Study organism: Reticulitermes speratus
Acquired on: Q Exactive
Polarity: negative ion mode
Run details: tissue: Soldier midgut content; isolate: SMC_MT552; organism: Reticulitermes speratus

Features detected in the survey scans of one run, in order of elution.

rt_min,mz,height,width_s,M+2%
29.84,495.8433,1.4e4,41,-
29.92,502.8582,1.6e4,26,-
29.95,780.5396,2.9e4,14,-
29.95,244.9853,1.6e4,44,-
29.95,683.4753,1.4e4,9,-
29.95,676.7984,1.4e4,18,-
29.98,361.9707,1.6e4,74,-
30.01,693.4714,1.7e4,9,-
30.04,748.5136,1.8e4,27,-
30.04,374.8459,1.5e4,33,-
30.04,845.5180,1.4e4,15,-
30.04,522.8789,1.3e4,15,-
30.07,788.5095,3.2e4,15,-
30.09,505.8019,1.4e4,77,-
30.09,414.8609,1.3e4,13,-
30.12,546.8402,3.5e4,33,-
30.12,409.8675,2.8e4,221,-
30.12,306.9186,1.7e4,18,-
30.12,243.8798,1.5e4,43,-
30.12,454.8921,1.4e4,170,-
30.12,434.8718,1.3e4,45,-
30.14,406.8480,1.5e4,20,-
30.14,558.7979,1.5e4,17,-
30.14,698.9108,1.3e4,14,-
30.17,769.5028,1.6e4,17,-
30.20,429.8765,1.6e4,36,-
30.20,521.8097,1.6e4,39,-
30.23,703.2618,1.5e4,207,-
30.23,473.8363,1.4e4,45,-
30.26,761.5456,2.1e4,15,-
30.26,876.5616,1.5e4,28,-
30.29,562.8140,1.9e4,167,-
30.29,774.5285,1.5e4,12,-
30.34,733.5502,3.0e4,12,-
30.34,238.9314,1.4e4,134,-
30.34,368.8889,1.3e4,21,-
30.37,761.4592,2.1e4,8,-
30.39,335.8618,2.5e4,15,-
30.39,488.8789,1.6e4,38,-
30.39,488.8093,1.5e4,14,-
30.39,624.7841,1.4e4,16,-
30.42,257.9593,1.6e4,30,-
30.45,516.8177,1.4e4,67,-
30.48,484.8695,2.0e4,39,-
30.48,648.4604,1.6e4,13,-
30.48,363.8763,1.4e4,61,-
30.54,442.8822,2.1e4,37,-
30.58,411.8817,1.7e4,147,-
30.58,424.9098,1.5e4,62,-
30.60,775.5327,3.6e4,20,-
30.60,391.8517,2.7e4,178,-
30.63,618.4507,1.8e4,12,-
30.63,601.7944,1.6e4,22,-
30.63,505.8337,1.3e4,49,-
30.65,707.4870,3.0e4,12,-
30.65,677.4768,2.5e4,12,-
30.65,488.8090,1.6e4,21,-
30.65,278.9025,1.4e4,19,-
30.65,376.8910,1.4e4,33,-
30.68,381.8590,3.8e4,9,-
30.68,403.8488,3.5e4,485,-
30.68,507.7986,3.2e4,9,-
30.68,399.8542,3.2e4,9,-
30.68,520.7758,3.1e4,14,-
30.68,550.7984,3.0e4,8,-
30.68,429.8765,3.0e4,5,-
30.68,435.8927,2.9e4,11,-
30.68,368.0051,2.4e4,7,-
30.68,566.7731,2.4e4,12,-
30.68,487.8105,2.1e4,85,-
30.68,363.8911,2.0e4,14,-
30.68,315.9649,1.9e4,14,-
30.68,572.7890,1.9e4,47,-
30.68,445.8500,1.8e4,25,-
30.68,513.8378,1.7e4,23,-
30.68,467.8405,1.5e4,39,-
30.68,243.8799,1.4e4,35,-
30.68,343.0450,1.4e4,41,-
30.68,301.9340,1.3e4,42,-
30.75,852.5601,2.2e4,23,-
30.75,254.9055,1.5e4,84,-
30.81,374.8460,1.3e4,32,-
30.84,821.5187,3.4e4,16,-
30.87,762.5290,1.7e4,31,-
30.87,648.4604,1.7e4,14,-
30.90,407.8254,1.3e4,33,-
30.93,617.5021,2.1e4,12,-
30.96,901.5049,2.6e4,12,-
31.01,618.4497,3.7e4,10,-
31.04,292.9867,1.4e4,46,-
31.04,374.8952,1.4e4,118,-
31.04,340.9070,1.4e4,27,-
31.04,392.8691,1.3e4,27,-
31.07,671.4922,2.3e4,9,-
31.10,824.5440,2.2e4,24,-
31.10,525.3098,1.3e4,8,-
31.13,252.9964,1.6e4,24,-
31.13,745.5033,1.5e4,7,-
31.13,315.0500,1.4e4,71,-
31.16,677.4757,2.0e4,10,-
